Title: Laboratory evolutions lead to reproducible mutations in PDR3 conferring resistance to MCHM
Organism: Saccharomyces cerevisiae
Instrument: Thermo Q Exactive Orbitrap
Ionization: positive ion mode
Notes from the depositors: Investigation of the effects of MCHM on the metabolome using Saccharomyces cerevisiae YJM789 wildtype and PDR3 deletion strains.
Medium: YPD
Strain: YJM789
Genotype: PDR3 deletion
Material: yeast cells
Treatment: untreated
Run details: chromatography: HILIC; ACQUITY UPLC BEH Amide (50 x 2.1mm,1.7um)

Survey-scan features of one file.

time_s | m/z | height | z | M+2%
176 | 523.724 | 3.1e5 | - | -
176 | 185.078 | 1.4e5 | - | -
176 | 266.628 | 1.6e6 | - | -
176 | 347.399 | 1.3e6 | - | -
176 | 109.525 | 1.2e6 | - | -
176 | 462.863 | 1.1e6 | 3 | -
176 | 365.672 | 9.4e5 | 2 | -
176 | 129.536 | 9.1e5 | - | -
176 | 383.486 | 8.1e5 | - | -
176 | 347.650 | 7.1e5 | - | -
176 | 458.704 | 6.8e5 | - | -
176 | 188.595 | 4.8e5 | - | -
176 | 117.028 | 4.7e5 | - | -
176 | 225.016 | 4.6e5 | - | -
176 | 515.234 | 4.4e5 | - | -
176 | 349.172 | 3.9e5 | - | -
176 | 182.979 | 3.7e5 | - | -
176 | 182.977 | 3.6e5 | - | -
176 | 197.021 | 3.5e5 | - | -
176 | 163.991 | 3.3e5 | - | -
176 | 181.606 | 3.2e5 | - | -
176 | 154.984 | 2.7e5 | - | -
176 | 154.985 | 2.2e5 | - | -
176 | 237.127 | 2.2e5 | - | -
176 | 124.040 | 1.6e5 | - | -
176 | 122.964 | 1.6e5 | - | -
177 | 175.090 | 2.1e6 | - | -
177 | 383.696 | 1.7e6 | 2 | -
177 | 589.795 | 1.4e6 | 2 | -
177 | 97.515 | 9.0e5 | - | -
177 | 279.648 | 5.5e5 | - | -
177 | 512.247 | 5.4e5 | - | -
177 | 335.157 | 4.6e5 | - | -
177 | 411.505 | 4.5e5 | - | -
177 | 415.705 | 4.0e5 | - | -
177 | 256.159 | 3.9e5 | - | -
177 | 111.969 | 3.5e5 | - | -
177 | 185.964 | 3.5e5 | - | -
177 | 431.189 | 3.4e5 | - | -
177 | 536.750 | 2.6e5 | - | -
177 | 98.509 | 1.7e5 | - | -
177 | 181.994 | 1.7e5 | - | -
177 | 173.997 | 1.4e5 | - | -
178 | 327.142 | 2.2e6 | - | -
178 | 88.510 | 1.3e6 | - | -
178 | 718.825 | 1.2e6 | 2 | -
178 | 504.250 | 1.2e6 | 2 | -
178 | 404.670 | 1.1e6 | 2 | -
178 | 329.164 | 9.3e5 | - | -
178 | 77.999 | 8.7e5 | - | -
178 | 308.159 | 6.0e5 | - | -
178 | 373.646 | 5.2e5 | - | -
178 | 192.585 | 4.4e5 | - | -
178 | 523.233 | 3.7e5 | - | -
178 | 194.022 | 3.5e5 | - | -
178 | 182.993 | 3.1e5 | - | -
178 | 214.779 | 3.0e5 | - | -
178 | 460.702 | 2.0e5 | - | -
178 | 184.990 | 2.0e5 | - | -
178 | 154.996 | 1.8e5 | - | -
178 | 202.995 | 1.8e5 | - | -
178 | 142.961 | 1.7e5 | - | -
178 | 98.516 | 1.6e5 | - | -
178 | 117.982 | 1.4e5 | - | -
178 | 117.103 | 1.3e5 | - | -
179 | 558.751 | 1.5e6 | 2 | -
179 | 347.157 | 1.2e6 | - | -
179 | 378.188 | 1.1e6 | 2 | -
179 | 497.525 | 8.1e5 | 3 | -
179 | 514.742 | 5.2e5 | - | -
179 | 400.202 | 5.1e5 | - | -
179 | 288.635 | 4.8e5 | - | -
179 | 178.562 | 2.1e5 | - | -
179 | 522.733 | 1.9e5 | - | -
179 | 133.521 | 1.7e5 | - | -
180 | 234.957 | 2.1e6 | - | -
180 | 68.994 | 2.0e6 | - | -
180 | 138.495 | 1.6e6 | - | -
180 | 495.581 | 1.1e6 | 3 | -
180 | 234.948 | 1.0e6 | - | -
180 | 365.180 | 8.6e5 | - | -
180 | 205.018 | 7.0e5 | - | -
180 | 110.026 | 6.6e5 | - | -
180 | 213.983 | 6.0e5 | - | -
180 | 275.974 | 5.8e5 | - | -
180 | 110.037 | 5.3e5 | - | -
180 | 377.660 | 5.2e5 | - | -
180 | 472.228 | 4.8e5 | - | -
180 | 248.148 | 4.1e5 | - | -
180 | 110.027 | 3.7e5 | - | -
180 | 206.477 | 3.3e5 | - | -
180 | 209.946 | 2.8e5 | - | -
180 | 188.458 | 2.6e5 | - | -
180 | 110.028 | 2.4e5 | - | -
180 | 97.040 | 2.1e5 | - | -
180 | 174.014 | 1.6e5 | - | -
180 | 103.132 | 1.6e5 | - | -
180 | 106.046 | 1.4e5 | - | -
180 | 239.149 | 1.4e5 | - | -
180 | 90.527 | 1.5e6 | - | -
180 | 544.747 | 1.4e6 | 2 | -
180 | 607.775 | 1.2e6 | 2 | -
180 | 459.713 | 1.0e6 | 2 | -
180 | 99.013 | 5.3e5 | - | -
180 | 423.702 | 5.2e5 | - | -
180 | 330.669 | 4.0e5 | - | -
180 | 234.132 | 2.5e5 | - | -
180 | 147.971 | 2.5e5 | - | -
180 | 295.115 | 2.3e5 | - | -
180 | 200.974 | 2.2e5 | - | -
180 | 174.954 | 2.2e5 | - | -
180 | 295.151 | 2.0e5 | - | -
180 | 253.963 | 2.0e5 | - | -
180 | 474.700 | 1.7e5 | - | -
180 | 217.105 | 1.7e5 | - | -
180 | 114.067 | 1.6e5 | - | -
180 | 164.564 | 1.5e5 | - | -
181 | 91.505 | 9.9e5 | - | -
181 | 330.775 | 4.4e5 | - | -
181 | 282.911 | 3.3e5 | - | -
181 | 200.992 | 2.5e5 | - | -
181 | 260.001 | 1.9e5 | - | -
181 | 355.983 | 1.8e5 | - | -
181 | 83.052 | 1.6e5 | - | -
181 | 242.983 | 1.5e5 | - | -
181 | 61.049 | 1.4e5 | - | -
182 | 500.912 | 1.1e6 | 3 | -
182 | 305.994 | 1.7e5 | - | -
182 | 268.176 | 1.6e5 | - | -
182 | 151.023 | 1.3e5 | - | -
182 | 375.899 | 1.3e5 | - | -
183 | 549.247 | 8.2e5 | 3 | -
183 | 256.645 | 7.9e5 | - | -
183 | 605.218 | 3.8e5 | 3 | -
183 | 159.009 | 2.5e5 | - | -
183 | 283.152 | 1.5e5 | - | -
183 | 90.092 | 1.4e5 | - | -
183 | 151.097 | 1.4e5 | - | -
183 | 144.066 | 1.3e5 | - | -
184 | 254.818 | 4.5e5 | - | -
184 | 545.738 | 4.4e5 | - | -
184 | 60.082 | 1.4e5 | - | -
184 | 149.024 | 1.2e5 | - | -
184 | 133.033 | 1.7e6 | - | -
184 | 405.728 | 1.2e6 | 2 | -
184 | 112.022 | 2.9e5 | - | -
184 | 73.532 | 2.8e5 | - | -
184 | 364.342 | 2.1e5 | - | -
184 | 261.037 | 2.0e5 | - | -
184 | 256.176 | 1.7e5 | - | -
185 | 395.855 | 8.3e5 | 3 | -
185 | 120.081 | 1.5e5 | - | -
186 | 92.504 | 1.1e6 | - | -
186 | 491.547 | 9.4e5 | 3 | -
186 | 277.974 | 5.3e5 | - | -
186 | 139.496 | 3.6e5 | - | -
186 | 236.948 | 3.0e5 | - | -
186 | 92.006 | 2.2e5 | - | -
186 | 279.970 | 2.0e5 | - | -
187 | 91.007 | 2.2e6 | - | -
187 | 100.511 | 2.1e6 | - | -
187 | 115.964 | 2.0e6 | - | -
187 | 198.018 | 1.9e6 | - | -
187 | 140.996 | 1.9e6 | - | -
187 | 132.032 | 1.8e6 | - | -
187 | 134.530 | 1.6e6 | - | -
187 | 69.994 | 1.5e6 | - | -
187 | 182.023 | 1.4e6 | - | -
187 | 236.957 | 1.4e6 | - | -
187 | 157.989 | 1.3e6 | - | -
187 | 91.009 | 1.3e6 | - | -
187 | 113.519 | 1.2e6 | - | -
187 | 207.018 | 1.1e6 | - | -
187 | 121.024 | 1.1e6 | - | -
187 | 227.010 | 7.8e5 | - | -
187 | 98.962 | 7.8e5 | - | -
187 | 199.015 | 7.7e5 | - | -
187 | 142.991 | 7.6e5 | - | -
187 | 152.047 | 6.9e5 | - | -
187 | 501.578 | 6.8e5 | 3 | -
187 | 200.013 | 6.7e5 | - | -
187 | 134.032 | 6.7e5 | - | -
187 | 410.522 | 6.7e5 | 3 | -
187 | 143.981 | 6.5e5 | - | -
187 | 117.960 | 6.1e5 | - | -
187 | 70.992 | 6.1e5 | - | -
187 | 145.955 | 5.8e5 | - | -
187 | 230.005 | 5.4e5 | - | -
187 | 209.013 | 5.2e5 | - | -
187 | 184.018 | 5.0e5 | - | -
187 | 92.007 | 4.5e5 | - | -
187 | 238.953 | 4.4e5 | - | -
187 | 187.981 | 4.0e5 | - | -
187 | 203.992 | 3.8e5 | - | -
187 | 306.892 | 3.8e5 | - | -
187 | 114.519 | 3.7e5 | - | -
187 | 331.914 | 3.6e5 | - | -
187 | 289.889 | 3.6e5 | - | -
187 | 118.029 | 3.6e5 | - | -
187 | 175.014 | 3.4e5 | - | -
187 | 108.518 | 3.3e5 | - | -
187 | 169.484 | 3.0e5 | - | -
187 | 154.501 | 3.0e5 | - | -
187 | 213.135 | 2.9e5 | - | -
187 | 314.944 | 2.8e5 | - | -
187 | 153.045 | 2.7e5 | - | -
187 | 159.987 | 2.7e5 | - | -
187 | 113.517 | 2.5e5 | - | -
187 | 101.509 | 2.4e5 | - | -
187 | 269.661 | 2.2e5 | - | -
187 | 125.973 | 2.0e5 | - | -
187 | 171.978 | 1.9e5 | - | -
188 | 110.024 | 2.1e6 | - | -
188 | 89.009 | 1.9e6 | - | -
188 | 108.016 | 1.6e6 | - | -
188 | 207.477 | 6.3e5 | - | -
188 | 332.911 | 5.2e5 | - | -
188 | 302.921 | 4.8e5 | - | -
188 | 157.006 | 4.3e5 | - | -
188 | 160.965 | 4.1e5 | - | -
188 | 262.153 | 3.9e5 | - | -
188 | 203.614 | 2.6e5 | - | -
188 | 153.011 | 2.2e5 | - | -
188 | 169.978 | 2.0e6 | - | -
188 | 90.009 | 1.8e6 | - | -
188 | 153.994 | 1.8e6 | - | -
188 | 99.014 | 1.7e6 | - | -
188 | 138.996 | 1.6e6 | - | -
188 | 88.510 | 1.3e6 | - | -
188 | 111.024 | 1.2e6 | - | -
188 | 99.010 | 9.4e5 | - | -
188 | 77.999 | 9.0e5 | - | -
188 | 287.889 | 8.3e5 | - | -
188 | 257.465 | 7.6e5 | 3 | -
188 | 129.959 | 6.7e5 | - | -
188 | 130.035 | 6.5e5 | - | -
188 | 243.018 | 6.1e5 | - | -
188 | 264.968 | 5.6e5 | - | -
188 | 175.492 | 5.2e5 | - | -
188 | 97.969 | 5.2e5 | - | -
188 | 118.526 | 5.1e5 | - | -
188 | 119.025 | 4.4e5 | - | -
188 | 170.985 | 4.2e5 | - | -
188 | 110.038 | 4.2e5 | - | -
188 | 112.967 | 4.0e5 | - | -
188 | 140.962 | 3.9e5 | - | -
188 | 327.919 | 3.8e5 | - | -
188 | 159.969 | 3.6e5 | - | -
188 | 72.938 | 3.0e5 | - | -
188 | 195.020 | 3.0e5 | - | -
188 | 197.013 | 2.8e5 | - | -
188 | 223.015 | 2.7e5 | - | -
188 | 200.995 | 2.5e5 | - | -
188 | 188.458 | 2.4e5 | - | -
188 | 199.976 | 2.4e5 | - | -
188 | 164.564 | 2.3e5 | - | -
188 | 380.337 | 2.1e5 | - | -
188 | 145.986 | 1.5e5 | - | -
188 | 251.192 | 1.5e5 | - | -
189 | 152.036 | 2.2e6 | - | -
189 | 170.041 | 1.8e6 | - | -
189 | 296.966 | 1.7e6 | - | -
189 | 110.017 | 1.4e6 | - | -
189 | 98.014 | 1.4e6 | - | -
189 | 115.558 | 1.2e6 | - | -
189 | 110.009 | 1.1e6 | - | -
189 | 141.051 | 1.1e6 | - | -
189 | 74.531 | 1.0e6 | - | -
189 | 147.072 | 9.9e5 | - | -
189 | 186.957 | 8.1e5 | - | -
189 | 155.991 | 7.7e5 | - | -
189 | 169.046 | 7.5e5 | - | -
189 | 74.033 | 7.3e5 | - | -
189 | 104.547 | 7.1e5 | - | -
189 | 172.957 | 6.2e5 | - | -
189 | 122.521 | 5.6e5 | - | -
189 | 74.034 | 5.3e5 | - | -
189 | 255.939 | 4.6e5 | - | -
189 | 92.041 | 4.6e5 | - | -
189 | 83.537 | 4.4e5 | - | -
189 | 237.020 | 4.4e5 | - | -
189 | 203.007 | 4.2e5 | - | -
189 | 222.017 | 4.1e5 | - | -
189 | 83.038 | 4.0e5 | - | -
189 | 139.964 | 3.7e5 | - | -
189 | 194.060 | 3.7e5 | - | -
189 | 137.988 | 3.6e5 | - | -
189 | 211.068 | 3.5e5 | - | -
189 | 304.892 | 3.5e5 | - | -
189 | 96.961 | 3.2e5 | - | -
189 | 299.913 | 3.0e5 | - | -
189 | 326.920 | 2.9e5 | - | -
189 | 199.996 | 2.9e5 | - | -
189 | 193.930 | 2.8e5 | - | -
189 | 276.897 | 2.6e5 | - | -
189 | 128.951 | 2.4e5 | - | -
189 | 172.039 | 2.3e5 | - | -
189 | 174.014 | 1.9e5 | - | -
189 | 118.123 | 1.6e5 | - | -
189 | 251.960 | 1.4e5 | - | -
189 | 112.087 | 1.3e5 | - | -
189 | 334.872 | 1.3e5 | - | -
190 | 415.854 | 1.0e6 | 3 | -
190 | 95.546 | 1.0e6 | - | -
190 | 555.595 | 8.1e5 | 3 | -
190 | 153.501 | 7.2e5 | - | -
190 | 82.014 | 7.2e5 | - | -
190 | 103.051 | 6.4e5 | - | -
190 | 53.019 | 5.4e5 | - | -
190 | 137.526 | 4.3e5 | - | -
190 | 83.035 | 4.0e5 | - | -
190 | 414.214 | 3.5e5 | - | -
190 | 108.023 | 3.3e5 | - | -
190 | 155.988 | 2.8e5 | - | -
190 | 156.966 | 2.4e5 | - | -
190 | 65.020 | 2.1e5 | - | -
190 | 173.996 | 1.9e5 | - | -
190 | 176.972 | 1.7e5 | - | -
190 | 265.195 | 1.5e5 | - | -
191 | 115.059 | 8.0e5 | - | -
191 | 168.484 | 4.0e5 | - | -
191 | 110.027 | 3.2e5 | - | -
191 | 247.944 | 2.5e5 | - | -
191 | 80.050 | 1.9e5 | - | -
191 | 167.982 | 1.5e5 | - | -
192 | 190.112 | 1.4e6 | - | -
192 | 393.914 | 4.3e5 | - | -
192 | 182.978 | 2.8e5 | - | -
192 | 196.994 | 2.6e5 | - | -
192 | 154.984 | 2.4e5 | - | -
192 | 54.035 | 1.7e5 | - | -
192 | 194.975 | 2.1e6 | - | -
192 | 102.510 | 2.1e6 | - | -
192 | 116.015 | 1.9e6 | - | -
192 | 103.508 | 1.4e6 | - | -
192 | 130.522 | 1.3e6 | - | -
192 | 156.593 | 1.3e6 | - | -
192 | 93.505 | 1.1e6 | - | -
192 | 104.508 | 9.5e5 | - | -
192 | 149.953 | 5.9e5 | - | -
192 | 94.503 | 5.5e5 | - | -
192 | 249.458 | 5.5e5 | - | -
192 | 162.985 | 4.3e5 | - | -
192 | 408.543 | 3.9e5 | - | -
192 | 209.986 | 3.6e5 | - | -
192 | 115.517 | 3.6e5 | - | -
192 | 167.780 | 3.6e5 | - | -
192 | 151.950 | 3.0e5 | - | -
192 | 189.980 | 2.8e5 | - | -
192 | 235.640 | 2.6e5 | - | -
192 | 164.982 | 1.9e5 | - | -
193 | 146.981 | 1.2e6 | - | -
193 | 251.167 | 7.9e5 | - | -
193 | 192.124 | 3.8e5 | - | -
193 | 143.091 | 3.5e5 | - | -
193 | 95.502 | 3.4e5 | - | -
193 | 258.187 | 3.1e5 | - | -
193 | 247.130 | 2.8e5 | - | -
193 | 317.507 | 2.7e5 | - | -
193 | 284.172 | 2.7e5 | - | -
193 | 154.967 | 2.5e5 | - | -
194 | 199.132 | 1.3e6 | - | -
194 | 208.653 | 1.1e6 | - | -
194 | 280.812 | 9.0e5 | - | -
194 | 194.650 | 8.8e5 | - | -
194 | 61.042 | 5.4e5 | - | -
194 | 175.583 | 4.5e5 | - | -
194 | 223.161 | 4.4e5 | - | -
194 | 247.658 | 3.1e5 | - | -
194 | 119.014 | 3.0e5 | - | -
194 | 122.541 | 2.7e5 | - | -
194 | 168.445 | 2.5e5 | - | -
195 | 279.165 | 1.2e6 | 3 | -
195 | 430.434 | 7.5e5 | 2 | -
195 | 430.684 | 6.2e5 | - | -
195 | 222.656 | 5.4e5 | - | -
195 | 198.491 | 4.0e5 | - | -
195 | 453.234 | 3.3e5 | - | -
195 | 277.656 | 3.0e5 | - | -
195 | 173.117 | 3.0e5 | - | -
195 | 178.991 | 2.0e5 | - | -
196 | 271.917 | 1.4e6 | - | -
196 | 177.091 | 5.3e5 | - | -
196 | 167.506 | 4.3e5 | - | -
196 | 126.542 | 3.7e5 | - | -
196 | 200.985 | 3.5e5 | - | -
196 | 109.042 | 3.0e5 | - | -
196 | 225.030 | 2.8e5 | - | -
196 | 496.246 | 2.5e5 | - | -
196 | 79.516 | 2.5e5 | - | -
196 | 106.992 | 2.5e5 | - | -
196 | 184.486 | 2.4e5 | - | -
196 | 161.002 | 2.1e5 | - | -
196 | 177.977 | 2.0e5 | - | -
196 | 185.024 | 2.2e6 | - | -
196 | 102.031 | 2.2e6 | - | -
196 | 113.036 | 2.0e6 | - | -
196 | 123.046 | 2.0e6 | - | -
196 | 130.509 | 1.9e6 | - | -
196 | 155.505 | 1.6e6 | - | -
